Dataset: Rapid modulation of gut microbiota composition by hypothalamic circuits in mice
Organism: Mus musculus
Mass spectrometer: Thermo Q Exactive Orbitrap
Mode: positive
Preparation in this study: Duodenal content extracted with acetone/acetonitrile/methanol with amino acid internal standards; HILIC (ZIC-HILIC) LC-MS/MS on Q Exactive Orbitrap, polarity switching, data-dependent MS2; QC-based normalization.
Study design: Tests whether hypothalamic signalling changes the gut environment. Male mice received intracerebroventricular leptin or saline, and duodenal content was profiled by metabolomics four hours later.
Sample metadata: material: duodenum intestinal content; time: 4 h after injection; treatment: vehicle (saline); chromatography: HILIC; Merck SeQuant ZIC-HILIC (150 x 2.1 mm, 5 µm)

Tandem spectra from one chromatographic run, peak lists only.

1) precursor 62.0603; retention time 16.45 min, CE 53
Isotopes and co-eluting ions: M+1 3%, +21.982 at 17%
62.060 100 / 53.255 5

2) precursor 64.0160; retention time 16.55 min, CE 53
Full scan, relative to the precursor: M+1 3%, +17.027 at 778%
64.018 100 / 55.495 42 / 61.797 30

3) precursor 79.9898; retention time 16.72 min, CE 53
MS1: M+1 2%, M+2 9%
61.862 100 / 59.013 83 / 62.269 74

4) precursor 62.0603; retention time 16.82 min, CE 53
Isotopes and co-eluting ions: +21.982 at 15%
62.060 100 / 56.380 5 / 52.658 5

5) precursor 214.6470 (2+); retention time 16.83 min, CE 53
84.081 100 / 70.065 84 / 214.647 57 / 228.171 39 / 58.065 36 / 294.217 32 / 67.055 32 / 90.055 27 / 357.250 26 / 96.081 24 / 147.613 21 / 206.134 21 / 90.903 20 / 319.477 16

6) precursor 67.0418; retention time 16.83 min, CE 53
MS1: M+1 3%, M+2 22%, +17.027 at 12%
50.083 100 / 50.679 93 / 50.585 93

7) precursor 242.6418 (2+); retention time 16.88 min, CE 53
242.642 100 / 84.081 93 / 58.065 81 / 240.171 52 / 88.039 38 / 185.129 25 / 70.065 25 / 67.054 22 / 306.218 18 / 351.239 16 / 74.024 13 / 134.045 12 / 470.959 11 / 95.192 10

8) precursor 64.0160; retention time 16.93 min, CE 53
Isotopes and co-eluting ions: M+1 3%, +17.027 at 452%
64.019 100 / 51.359 62

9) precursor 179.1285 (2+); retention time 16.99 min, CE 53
84.081 100 / 70.065 59 / 121.065 49 / 228.171 39 / 58.065 31 / 179.129 28 / 92.110 23 / 96.081 21 / 152.071 20 / 85.065 19 / 67.055 17 / 97.089 16 / 92.078 16 / 229.155 15

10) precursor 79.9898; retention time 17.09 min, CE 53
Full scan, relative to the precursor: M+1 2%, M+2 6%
77.119 100 / 54.270 96 / 59.504 96 / 73.865 90 / 56.637 85 / 58.735 83 / 54.297 77 / 53.221 68

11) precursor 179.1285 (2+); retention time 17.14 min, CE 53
121.065 100 / 70.065 24 / 103.054 23 / 84.081 23 / 91.054 19 / 92.001 17 / 136.022 17 / 95.049 15 / 91.107 13 / 93.070 12 / 120.743 10 / 138.050 10 / 93.468 9 / 111.207 9

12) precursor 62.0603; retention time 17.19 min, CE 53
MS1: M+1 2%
62.060 100 / 58.145 6 / 60.555 6 / 53.084 6 / 59.396 6 / 57.589 6 / 57.217 6 / 57.392 6 / 58.416 6 / 50.431 6 / 50.670 6 / 50.961 6 / 58.206 6 / 50.667 5

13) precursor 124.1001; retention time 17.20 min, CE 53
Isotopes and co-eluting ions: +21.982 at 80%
77.091 100 / 59.068 26 / 80.050 8 / 70.971 7

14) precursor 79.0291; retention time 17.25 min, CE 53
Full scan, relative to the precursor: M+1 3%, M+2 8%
52.019 100 / 79.029 11

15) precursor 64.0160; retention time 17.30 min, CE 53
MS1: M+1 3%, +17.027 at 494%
64.019 100 / 59.439 46 / 54.445 45 / 60.008 42 / 55.600 42 / 54.276 38

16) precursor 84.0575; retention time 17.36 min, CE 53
56.050 100 / 84.056 12 / 69.888 9

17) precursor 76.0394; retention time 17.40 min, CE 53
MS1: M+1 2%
58.066 100 / 76.039 12

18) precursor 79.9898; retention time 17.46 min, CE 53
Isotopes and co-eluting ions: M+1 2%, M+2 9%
74.978 100

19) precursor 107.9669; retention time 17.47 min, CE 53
63.000 100 / 84.989 30 / 97.030 29 / 105.030 27

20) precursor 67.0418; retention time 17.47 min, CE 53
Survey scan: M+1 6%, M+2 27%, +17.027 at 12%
64.586 100 / 57.587 98 / 61.195 89 / 55.877 88 / 57.497 86

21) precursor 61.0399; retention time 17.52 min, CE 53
61.040 100 / 57.943 10 / 52.996 10 / 50.192 9

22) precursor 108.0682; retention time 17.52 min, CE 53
63.000 100 / 70.519 39 / 71.354 35 / 62.171 33 / 70.657 30

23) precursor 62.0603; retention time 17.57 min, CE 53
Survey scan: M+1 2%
62.060 100 / 58.200 6 / 51.015 6

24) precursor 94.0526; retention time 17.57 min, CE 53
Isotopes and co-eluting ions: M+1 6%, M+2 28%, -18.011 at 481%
52.018 100 / 59.000 60 / 70.039 58 / 69.938 54

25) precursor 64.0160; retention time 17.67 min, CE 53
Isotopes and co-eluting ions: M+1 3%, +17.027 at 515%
64.018 100 / 59.143 36 / 59.216 33 / 58.750 33 / 61.510 32 / 50.599 30

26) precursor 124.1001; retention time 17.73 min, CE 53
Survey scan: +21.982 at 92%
77.091 100 / 59.068 23 / 92.003 8 / 113.902 7

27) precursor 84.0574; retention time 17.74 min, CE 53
56.050 100 / 80.064 14 / 59.924 13 / 80.036 12

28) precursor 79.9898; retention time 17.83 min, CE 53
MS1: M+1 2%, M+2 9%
55.567 100

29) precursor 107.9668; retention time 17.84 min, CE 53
63.000 100 / 92.003 29 / 56.038 21

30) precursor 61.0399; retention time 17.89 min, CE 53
61.040 100 / 58.198 10
